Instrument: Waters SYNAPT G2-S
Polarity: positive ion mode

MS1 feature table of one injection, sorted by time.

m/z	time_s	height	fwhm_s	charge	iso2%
325.144	202	1.1e3	8	-	-
722.495	202	7.8e2	16	-	-
125.094	202	6.3e2	11	-	-
433.175	202	5.1e2	7	-	-
618.339	203	7.3e2	13	-	-
159.045	203	6.6e2	6	-	-
340.154	203	6.2e2	25	-	-
212.088	203	6.2e2	10	-	-
285.212	203	5.0e2	16	-	-
292.115	204	9.7e2	26	-	-
332.302	204	6.8e2	22	-	-
161.094	204	6.7e2	21	-	-
139.986	204	5.1e2	15	-	-
384.178	204	4.8e2	6	-	-
502.489	205	8.3e2	33	-	-
242.280	205	8.1e2	44	-	-
242.117	205	7.3e2	27	-	-
243.065	205	7.3e2	18	-	-
484.301	205	7.1e2	38	-	-
645.487	205	6.3e2	22	-	-
263.054	205	6.0e2	15	-	-
332.351	205	5.9e2	5	-	-
637.458	205	5.7e2	5	-	-
402.222	206	9.8e2	24	-	-
189.019	206	9.1e2	21	-	-
121.029	206	7.9e2	43	-	-
371.147	206	7.3e2	19	-	-
393.163	206	7.1e2	11	-	-
253.224	206	6.6e2	26	-	-
571.592	206	6.4e2	24	-	-
301.105	206	6.4e2	28	-	-
710.194	206	6.3e2	21	-	-
227.088	206	5.7e2	17	-	-
193.119	206	5.7e2	8	-	-
362.157	207	6.4e2	16	-	-
628.487	207	6.0e2	8	-	-
279.102	207	6.0e2	8	-	-
306.302	207	5.8e2	33	-	-
405.159	207	5.7e2	12	-	-
416.202	207	5.5e2	16	-	-
151.021	207	5.5e2	7	-	-
438.371	207	5.2e2	9	-	-
780.693	207	4.8e2	10	-	-
326.961	207	4.8e2	11	-	-
123.079	208	1.0e3	26	-	-
360.214	208	9.1e2	46	-	-
215.033	208	8.9e2	21	-	-
571.452	208	8.4e2	20	-	-
104.069	208	8.4e2	22	-	-
179.034	208	7.2e2	19	-	-
316.081	208	6.5e2	7	-	-
189.088	208	6.2e2	12	-	-
451.356	208	5.9e2	38	-	-
795.713	208	5.6e2	7	-	-
239.146	208	5.5e2	7	-	-
348.129	209	1.1e3	14	-	-
137.058	209	1.0e3	40	-	-
168.099	209	8.7e2	27	-	-
418.146	209	8.5e2	50	-	-
557.436	209	7.9e2	44	-	-
322.126	209	7.2e2	28	-	-
240.120	209	6.8e2	8	-	-
368.420	209	6.6e2	10	-	-
377.119	209	6.4e2	8	-	-
177.055	209	6.4e2	24	-	-
318.131	209	5.7e2	7	-	-
328.205	209	5.5e2	18	-	-
459.274	209	5.4e2	14	-	-
308.110	210	9.0e2	15	-	-
224.124	210	8.3e2	9	-	-
272.109	210	7.9e2	16	-	-
387.120	210	7.8e2	22	-	-
376.209	210	7.6e2	52	-	-
230.044	210	6.7e2	8	-	-
107.084	212	1.1e3	36	-	-
277.172	212	1.0e3	7	-	-
167.034	212	8.7e2	13	-	-
209.097	212	8.6e2	8	-	-
336.144	212	8.0e2	21	-	-
446.212	212	7.6e2	20	-	-
425.203	212	7.5e2	14	-	-
320.147	212	7.3e2	7	-	-
441.316	212	6.9e2	20	-	-
374.122	212	5.8e2	11	-	-
380.168	212	5.7e2	11	-	-
155.087	212	5.5e2	9	-	-
211.074	212	5.0e2	8	-	-
425.314	213	1.0e3	15	-	-
457.154	213	9.0e2	18	-	-
300.212	213	8.9e2	82	-	-
234.109	213	8.9e2	14	-	-
343.146	213	8.8e2	22	-	-
323.191	213	7.6e2	42	-	-
286.216	213	7.2e2	11	-	-
269.098	213	7.1e2	23	-	-
128.077	213	7.1e2	25	-	-
101.058	213	6.6e2	11	-	-
367.156	213	6.3e2	10	-	-
170.115	213	5.9e2	8	-	-
275.045	213	5.4e2	6	-	-
194.114	213	5.1e2	8	-	-
418.218	214	1.1e3	27	-	-
122.058	214	8.9e2	14	-	-
329.118	214	8.4e2	11	-	-
362.193	214	6.1e2	20	-	-
137.094	214	5.3e2	18	-	-
394.145	214	5.3e2	13	-	-
214.086	215	8.5e2	106	-	-
303.102	215	8.3e2	19	-	-
201.055	215	7.2e2	6	-	-
189.089	215	7.1e2	7	-	-
178.083	215	6.8e2	4	-	-
703.527	215	5.7e2	9	-	-
452.200	215	5.1e2	9	-	-
206.078	215	5.1e2	8	-	-
172.094	215	4.9e2	4	-	-
747.552	215	4.5e2	7	-	-
289.106	216	9.0e2	22	-	-
223.104	216	6.8e2	18	-	-
345.093	216	6.7e2	20	-	-
645.488	216	6.7e2	10	-	-
268.260	216	6.6e2	8	-	-
288.121	216	6.5e2	45	-	-
132.100	216	6.1e2	9	-	-
100.074	216	6.1e2	6	-	-
326.099	216	5.6e2	12	-	-
281.116	217	7.1e2	27	-	-
226.140	217	6.5e2	29	-	-
421.346	217	6.5e2	32	-	-
177.109	217	6.0e2	12	-	-
374.192	218	7.1e2	5	-	-
823.741	218	6.5e2	8	-	-
325.180	218	6.1e2	8	-	-
139.986	218	5.9e2	14	-	-
663.441	219	7.6e2	11	-	-
577.361	220	1.0e3	42	-	-
263.091	220	7.0e2	6	-	-
332.302	220	6.7e2	4	-	-
357.107	220	5.5e2	6	-	-
277.086	220	5.3e2	14	-	-
427.298	220	4.7e2	6	-	-
472.444	221	8.0e2	19	-	-
540.438	221	6.8e2	77	-	-
709.434	221	6.0e2	11	-	-
212.125	221	4.8e2	14	-	-
341.077	221	4.5e2	14	-	-
345.071	222	1.0e3	37	-	-
547.353	222	6.7e2	46	-	-
277.046	222	5.8e2	22	-	-
779.138	222	5.7e2	13	-	-
533.336	223	1.0e3	75	-	-
374.067	223	8.2e2	62	-	-
459.300	223	6.3e2	8	-	-
307.059	223	6.2e2	11	-	-
405.094	224	9.9e2	25	-	-
401.093	224	7.0e2	6	-	-
710.194	224	6.8e2	11	-	-
401.259	224	6.8e2	25	-	-
286.215	224	5.3e2	7	-	-
319.056	225	1.0e3	57	-	-
247.036	225	8.8e2	23	-	-
342.072	225	7.9e2	31	-	-
378.092	225	7.2e2	22	-	-
285.212	225	5.9e2	9	-	-
444.103	225	4.5e2	8	-	-
437.092	226	8.5e2	50	-	-
212.161	226	7.4e2	24	-	-
387.119	226	6.8e2	15	-	-
658.494	226	6.6e2	14	-	-
329.152	226	5.9e2	7	-	-
311.094	226	5.0e2	6	-	-
343.057	226	4.7e2	13	-	-
395.115	226	4.6e2	7	-	-
410.295	228	8.7e2	30	-	-
665.411	228	7.4e2	44	-	-
197.126	228	4.4e2	11	-	-
389.082	228	4.2e2	12	-	-
194.078	229	7.4e2	22	-	-
325.139	229	6.4e2	8	-	-
635.403	229	5.8e2	20	-	-
488.350	229	4.5e2	12	-	-
352.153	229	4.5e2	9	-	-
557.435	229	4.4e2	10	-	-
800.239	230	9.5e2	15	-	-
112.894	230	6.5e2	82	-	-
475.054	230	6.0e2	13	-	-
796.727	230	5.1e2	11	-	-
503.326	231	7.6e2	88	-	-
380.169	231	6.8e2	25	-	-
433.174	231	4.9e2	9	-	-
376.173	231	4.6e2	13	-	-
362.080	232	1.1e3	65	-	-
325.144	232	9.8e2	43	-	-
328.056	232	7.6e2	77	-	-
334.066	232	6.9e2	17	-	-
346.305	232	5.5e2	27	-	-
360.212	232	5.3e2	6	-	-
447.130	232	5.0e2	6	-	-
101.058	232	4.2e2	9	-	-
352.103	233	7.2e2	49	-	-
